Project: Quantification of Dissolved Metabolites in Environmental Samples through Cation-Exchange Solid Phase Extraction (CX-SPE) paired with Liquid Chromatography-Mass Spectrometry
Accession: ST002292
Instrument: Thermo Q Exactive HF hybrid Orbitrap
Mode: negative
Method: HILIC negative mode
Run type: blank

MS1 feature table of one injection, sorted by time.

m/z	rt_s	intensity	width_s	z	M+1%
177.040	758	8.4e4	30	-	-
351.143	758	4.5e4	10	-	-
416.146	759	2.9e5	11	-	-
114.935	759	1.2e5	11	-	-
397.114	759	1.2e5	12	-	-
355.154	759	9.6e4	12	-	-
503.079	759	4.4e4	14	-	-
102.027	760	1.1e5	13	-	-
120.037	761	1.5e5	10	-	-
143.026	761	6.6e4	10	-	-
415.142	761	5.0e4	9	-	-
399.156	761	4.8e4	11	-	-
61.115	762	1.3e5	14	-	-
388.123	762	5.9e4	15	-	-
235.122	762	4.4e4	16	-	-
61.036	762	3.8e4	8	-	-
192.998	763	9.7e4	12	-	-
170.009	763	5.4e4	13	-	-
587.060	763	4.7e4	11	-	-
61.018	765	4.7e4	8	-	-
95.984	765	4.4e4	6	-	-
156.056	766	7.5e4	13	-	-
175.024	767	1.0e5	22	-	-
141.000	768	1.2e5	8	-	-
125.899	768	6.7e4	5	-	-
122.024	768	4.6e4	26	-	-
61.027	769	6.1e4	14	-	-
560.876	770	4.4e4	5	-	-
121.059	771	3.8e4	8	-	-
122.035	772	2.5e5	16	-	-
157.086	772	4.3e4	21	-	-
110.035	773	2.4e5	34	-	-
94.004	773	6.8e4	6	-	-
76.987	773	5.3e4	9	-	-
145.013	773	5.1e4	27	-	-
137.046	773	4.2e4	6	-	-
114.935	774	8.0e4	4	-	-
164.035	774	4.0e4	45	-	-
212.130	776	7.1e4	11	-	-
246.057	776	6.4e4	25	-	-
